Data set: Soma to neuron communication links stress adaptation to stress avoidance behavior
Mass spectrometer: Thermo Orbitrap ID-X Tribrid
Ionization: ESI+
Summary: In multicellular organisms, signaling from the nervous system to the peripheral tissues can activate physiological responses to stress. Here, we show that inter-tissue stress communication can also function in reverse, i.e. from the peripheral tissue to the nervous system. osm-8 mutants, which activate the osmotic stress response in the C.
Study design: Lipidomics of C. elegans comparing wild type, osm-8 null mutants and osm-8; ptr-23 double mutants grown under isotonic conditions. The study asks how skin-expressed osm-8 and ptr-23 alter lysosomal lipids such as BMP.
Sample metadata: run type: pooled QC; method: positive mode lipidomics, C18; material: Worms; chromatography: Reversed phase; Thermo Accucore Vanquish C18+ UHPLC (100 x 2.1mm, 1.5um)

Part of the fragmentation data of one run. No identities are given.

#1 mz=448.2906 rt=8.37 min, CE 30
top, over 50% at m/z 88.112.
high, 15 to 50% at m/z 61.848 97.065 101.326 111.045 112.776 122.593 214.606.

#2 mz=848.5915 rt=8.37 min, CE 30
top, over 50% at m/z 621.487.
high, 15 to 50% at m/z 170.058 184.074 337.274 553.006 744.910.
mid, 4 to 15% at m/z 237.265 289.293.

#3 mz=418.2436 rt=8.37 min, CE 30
top, over 50% at m/z 88.112 99.044 276.242 350.753.

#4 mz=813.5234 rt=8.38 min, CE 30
top, over 50% at m/z 184.073 631.468.
high, 15 to 50% at m/z 146.982.
mid, 4 to 15% at m/z 94.861 110.964 139.897 166.188 182.912 408.267 755.461 813.531.

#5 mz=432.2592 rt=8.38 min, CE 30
top, over 50% at m/z 88.112.
high, 15 to 50% at m/z 107.398 159.066 245.432.

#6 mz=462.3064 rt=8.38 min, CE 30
top, over 50% at m/z 87.333 88.112 99.044 132.950 259.416 292.510.

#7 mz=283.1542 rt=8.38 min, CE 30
top, over 50% at m/z 63.968 111.045 123.080 206.855 243.904.

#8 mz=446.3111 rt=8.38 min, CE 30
top, over 50% at m/z 88.112 102.128.
high, 15 to 50% at m/z 66.916 318.728.

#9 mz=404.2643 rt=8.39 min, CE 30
top, over 50% at m/z 55.127 55.933 150.579 195.537 257.979 311.467 356.199.

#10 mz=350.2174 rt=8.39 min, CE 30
top, over 50% at m/z 51.163 52.215 75.005 76.728 92.886 97.844 113.599 305.535 345.491.

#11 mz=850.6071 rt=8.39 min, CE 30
top, over 50% at m/z 184.073.
mid, 4 to 15% at m/z 355.069 552.340 584.809.

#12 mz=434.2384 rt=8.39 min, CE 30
top, over 50% at m/z 52.481 55.640 326.427.

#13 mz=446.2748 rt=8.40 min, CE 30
top, over 50% at m/z 88.112.
high, 15 to 50% at m/z 69.694 109.300 236.705.

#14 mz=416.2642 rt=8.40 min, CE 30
top, over 50% at m/z 88.112 127.443 133.834 175.569.

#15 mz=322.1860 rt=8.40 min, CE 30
top, over 50% at m/z 117.589 308.812.

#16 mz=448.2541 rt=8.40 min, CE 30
top, over 50% at m/z 88.112 149.023.
high, 15 to 50% at m/z 50.609 62.462 66.454 78.420 83.708 161.269 254.704.

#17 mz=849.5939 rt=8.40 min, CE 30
top, over 50% at m/z 184.072.
high, 15 to 50% at m/z 201.965 217.085 355.075 420.655 622.493 847.420.
mid, 4 to 15% at m/z 135.823 231.160.

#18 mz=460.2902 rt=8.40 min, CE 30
top, over 50% at m/z 88.112 159.066.
high, 15 to 50% at m/z 56.951 321.320 355.946.

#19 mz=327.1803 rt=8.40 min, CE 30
top, over 50% at m/z 62.941 98.883 221.264 306.132.

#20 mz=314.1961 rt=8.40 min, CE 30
top, over 50% at m/z 109.455 236.639.

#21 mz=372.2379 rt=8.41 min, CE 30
top, over 50% at m/z 56.701 73.584 88.112 140.289 310.397 355.273.

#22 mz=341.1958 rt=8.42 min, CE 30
top, over 50% at m/z 53.475 56.768 60.035 64.574 75.925 97.065.

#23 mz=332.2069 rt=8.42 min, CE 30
top, over 50% at m/z 73.522 84.626 126.530 246.312.

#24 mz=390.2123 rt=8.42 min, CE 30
top, over 50% at m/z 149.023.
high, 15 to 50% at m/z 167.034.
mid, 4 to 15% at m/z 50.216 55.149 79.511 82.651 119.165 318.313.

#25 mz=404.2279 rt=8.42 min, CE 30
top, over 50% at m/z 54.252 58.199 59.292 73.192 88.112 106.053 294.691 362.497.

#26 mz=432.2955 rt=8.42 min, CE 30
top, over 50% at m/z 88.112.
high, 15 to 50% at m/z 57.052 157.932 328.132.

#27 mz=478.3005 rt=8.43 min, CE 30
top, over 50% at m/z 88.112.
high, 15 to 50% at m/z 51.059 100.908 140.049 195.792.

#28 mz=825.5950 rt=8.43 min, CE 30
top, over 50% at m/z 184.073.
mid, 4 to 15% at m/z 146.983 244.123 270.991 643.476.

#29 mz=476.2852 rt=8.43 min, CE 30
top, over 50% at m/z 56.190 56.420 60.338 76.817 100.608 106.431 199.793 206.771 247.648 271.656 334.086 363.526.

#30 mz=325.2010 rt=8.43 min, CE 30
top, over 50% at m/z 50.712 53.368 132.867 196.660 281.074.

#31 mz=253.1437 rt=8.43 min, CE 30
top, over 50% at m/z 56.013 68.091 76.986 83.049.

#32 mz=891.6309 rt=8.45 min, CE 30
top, over 50% at m/z 184.073.
high, 15 to 50% at m/z 150.072 185.077 245.922 555.498.
mid, 4 to 15% at m/z 173.959.

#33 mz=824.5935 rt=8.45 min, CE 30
top, over 50% at m/z 184.073.
mid, 4 to 15% at m/z 139.918 175.219 588.884 611.542.

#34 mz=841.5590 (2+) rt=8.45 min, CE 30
top, over 50% at m/z 184.073.
high, 15 to 50% at m/z 669.484.
mid, 4 to 15% at m/z 185.077 524.313 528.345 658.493 670.492 793.483 794.481 852.553 853.563 1566.544.
low, up to 4% at m/z 647.499.

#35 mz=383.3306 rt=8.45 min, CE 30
top, over 50% at m/z 383.330.
high, 15 to 50% at m/z 96.878 154.165 371.965.

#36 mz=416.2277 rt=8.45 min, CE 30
top, over 50% at m/z 52.090 53.658 58.924 67.544 88.113 90.265 133.712 183.991 231.592.

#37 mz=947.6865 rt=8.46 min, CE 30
top, over 50% at m/z 184.073.
mid, 4 to 15% at m/z 300.014 301.013 524.312 528.345.
low, up to 4% at m/z 830.568.

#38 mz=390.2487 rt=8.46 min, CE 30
top, over 50% at m/z 149.023.
high, 15 to 50% at m/z 71.085.
mid, 4 to 15% at m/z 167.034 167.862.

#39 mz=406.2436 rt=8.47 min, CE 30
top, over 50% at m/z 58.965 312.787 328.765.

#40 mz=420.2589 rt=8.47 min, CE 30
top, over 50% at m/z 97.890 109.472 126.282 175.621 188.911 336.638.

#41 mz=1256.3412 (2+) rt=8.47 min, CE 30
top, over 50% at m/z 184.073.
high, 15 to 50% at m/z 669.487 852.553.
mid, 4 to 15% at m/z 185.078 232.023 441.878 456.396 524.311 528.341 670.490 793.479 830.570 853.539.

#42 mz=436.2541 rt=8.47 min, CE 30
top, over 50% at m/z 66.555 84.999 149.023 185.459.
high, 15 to 50% at m/z 64.301 66.676 207.708.

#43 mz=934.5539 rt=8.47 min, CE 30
top, over 50% at m/z 669.485.
high, 15 to 50% at m/z 146.982 184.074 793.481.
mid, 4 to 15% at m/z 852.548.

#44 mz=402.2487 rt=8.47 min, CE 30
top, over 50% at m/z 63.797 88.112 101.317 314.583 316.394.

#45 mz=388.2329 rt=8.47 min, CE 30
top, over 50% at m/z 51.906 57.440 88.112 95.782 126.419 135.224 149.752 162.488.

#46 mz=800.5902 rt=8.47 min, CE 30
top, over 50% at m/z 184.073.
mid, 4 to 15% at m/z 93.973 122.041 214.237 462.068.

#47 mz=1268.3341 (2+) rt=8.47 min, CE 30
top, over 50% at m/z 669.486 670.487 852.546.
high, 15 to 50% at m/z 671.493 793.484 794.489 853.555 854.570.
mid, 4 to 15% at m/z 184.074 268.216 350.313 393.423.

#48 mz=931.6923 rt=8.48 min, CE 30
top, over 50% at m/z 131.319 184.074 291.551.

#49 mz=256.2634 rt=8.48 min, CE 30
top, over 50% at m/z 256.262.
high, 15 to 50% at m/z 66.843 71.850 111.043 136.577.

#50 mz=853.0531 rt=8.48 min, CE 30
top, over 50% at m/z 146.982 669.485.
high, 15 to 50% at m/z 670.488 793.477.
mid, 4 to 15% at m/z 647.503 794.481.
low, up to 4% at m/z 363.291 491.253 648.509.

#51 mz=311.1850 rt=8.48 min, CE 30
top, over 50% at m/z 56.936 57.078 136.011 169.174 240.158 287.115.

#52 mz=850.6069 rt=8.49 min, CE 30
top, over 50% at m/z 184.073.
mid, 4 to 15% at m/z 285.008 355.069 525.313 525.779 528.348 792.562.
low, up to 4% at m/z 156.113.

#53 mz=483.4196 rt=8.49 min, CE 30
top, over 50% at m/z 63.532 109.101 117.488 375.609 397.606.

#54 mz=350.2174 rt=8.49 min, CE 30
top, over 50% at m/z 53.998 55.228 70.205 79.805 170.538.

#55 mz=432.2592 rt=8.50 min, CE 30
top, over 50% at m/z 50.095 52.616 121.862 158.383 237.400.

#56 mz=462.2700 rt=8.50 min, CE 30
top, over 50% at m/z 97.065 167.980 190.187 337.370.

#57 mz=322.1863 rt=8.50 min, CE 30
top, over 50% at m/z 53.627 54.327 63.871 69.341 75.954 141.227 145.719 234.232 246.147.

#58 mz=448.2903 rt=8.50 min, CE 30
top, over 50% at m/z 73.944 88.113 98.113 150.026 166.804.

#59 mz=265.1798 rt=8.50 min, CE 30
top, over 50% at m/z 85.690 87.817 157.532 231.333.

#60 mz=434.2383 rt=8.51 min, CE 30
top, over 50% at m/z 56.957 73.345 79.714 83.414 388.297.

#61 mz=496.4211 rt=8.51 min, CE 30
top, over 50% at m/z 84.080 89.060 133.087 342.220.

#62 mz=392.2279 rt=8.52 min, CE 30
top, over 50% at m/z 149.023.
high, 15 to 50% at m/z 150.026.
mid, 4 to 15% at m/z 57.943 139.868 167.034 168.037 286.188.

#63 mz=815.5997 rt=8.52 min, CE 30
top, over 50% at m/z 146.982 184.073 632.472.
high, 15 to 50% at m/z 86.096 631.471 756.461.
mid, 4 to 15% at m/z 146.849 185.076 249.778 439.513 491.192 610.489 633.477 668.892.

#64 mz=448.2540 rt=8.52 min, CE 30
top, over 50% at m/z 60.026 88.112 100.733 299.763.

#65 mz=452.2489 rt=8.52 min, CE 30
top, over 50% at m/z 54.966 76.331 77.488 78.838 82.849 116.552 133.599 164.369 195.864 251.876.

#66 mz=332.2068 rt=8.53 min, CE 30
top, over 50% at m/z 70.714 169.086 210.594.

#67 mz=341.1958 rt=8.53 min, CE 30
top, over 50% at m/z 65.613 82.018 174.405 206.874 272.604.

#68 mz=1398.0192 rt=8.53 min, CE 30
top, over 50% at m/z 184.073.
mid, 4 to 15% at m/z 184.052 335.702 831.573.
low, up to 4% at m/z 185.078.

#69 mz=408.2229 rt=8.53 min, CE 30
top, over 50% at m/z 66.833 67.871 93.544 96.114 136.877 145.790 157.258 172.241 213.743 227.118.

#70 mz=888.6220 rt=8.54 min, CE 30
top, over 50% at m/z 184.073.
mid, 4 to 15% at m/z 830.565.

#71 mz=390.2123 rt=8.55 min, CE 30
top, over 50% at m/z 149.023.
high, 15 to 50% at m/z 71.086.
mid, 4 to 15% at m/z 140.177 167.034.

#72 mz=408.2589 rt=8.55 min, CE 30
top, over 50% at m/z 52.918 63.999 279.912 328.817 396.242.

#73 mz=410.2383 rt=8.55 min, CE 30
top, over 50% at m/z 52.026 65.125 69.787 71.638 111.510 166.013 239.257 247.447.

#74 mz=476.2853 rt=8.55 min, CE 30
top, over 50% at m/z 61.084 85.356 123.352 146.505 147.698 204.892.

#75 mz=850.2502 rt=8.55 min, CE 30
top, over 50% at m/z 184.073.
mid, 4 to 15% at m/z 285.010 355.070 359.030 524.315 792.554.
low, up to 4% at m/z 418.971.

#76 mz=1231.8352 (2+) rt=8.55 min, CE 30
top, over 50% at m/z 184.073.
high, 15 to 50% at m/z 524.321 852.541.
mid, 4 to 15% at m/z 597.484 752.874 935.171 1827.731.

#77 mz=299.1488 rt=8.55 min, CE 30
top, over 50% at m/z 82.526 95.420 121.430 160.804.

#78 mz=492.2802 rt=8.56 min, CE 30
top, over 50% at m/z 58.752 60.367 76.420 80.180 168.042 234.780.

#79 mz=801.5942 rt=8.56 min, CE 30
top, over 50% at m/z 146.982 184.073 619.471.
high, 15 to 50% at m/z 86.096 597.490 743.459.
mid, 4 to 15% at m/z 185.078.

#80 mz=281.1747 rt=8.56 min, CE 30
top, over 50% at m/z 104.993 194.614 204.850 248.244.

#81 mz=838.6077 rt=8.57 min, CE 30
top, over 50% at m/z 184.073.

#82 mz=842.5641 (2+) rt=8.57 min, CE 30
top, over 50% at m/z 184.073.
mid, 4 to 15% at m/z 345.421 423.209 423.298 524.313 568.142 669.496 853.546 928.697 1054.584.

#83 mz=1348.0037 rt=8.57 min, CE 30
top, over 50% at m/z 184.073.
mid, 4 to 15% at m/z 185.078 634.936 780.562.
low, up to 4% at m/z 140.105.

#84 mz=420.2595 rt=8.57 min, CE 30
top, over 50% at m/z 50.906 59.016 67.975 72.959 73.955 208.063 211.254 283.769 290.687.

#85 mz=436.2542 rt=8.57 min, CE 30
top, over 50% at m/z 149.024.
high, 15 to 50% at m/z 55.472 78.753 97.654 101.939 217.487.

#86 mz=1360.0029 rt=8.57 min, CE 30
top, over 50% at m/z 184.073.
mid, 4 to 15% at m/z 792.555.
low, up to 4% at m/z 261.896 344.157 696.671 831.904.

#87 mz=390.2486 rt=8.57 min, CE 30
top, over 50% at m/z 149.023.
high, 15 to 50% at m/z 300.637.
mid, 4 to 15% at m/z 50.041 106.747 222.481 234.310.

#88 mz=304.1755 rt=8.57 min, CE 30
top, over 50% at m/z 99.937 102.680 107.366 206.306 225.491 250.095 269.208.

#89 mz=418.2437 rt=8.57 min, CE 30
top, over 50% at m/z 54.679 55.845 62.216 123.080 131.608 153.459 159.113 170.725 271.401 316.676.

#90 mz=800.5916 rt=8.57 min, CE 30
top, over 50% at m/z 184.073.
mid, 4 to 15% at m/z 190.949 742.548.
low, up to 4% at m/z 86.096 399.881 402.391 641.263.

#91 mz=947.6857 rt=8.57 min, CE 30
top, over 50% at m/z 184.073.
mid, 4 to 15% at m/z 111.000 137.141 174.020 232.069 278.735 300.013 301.012 355.436 524.314 830.565.
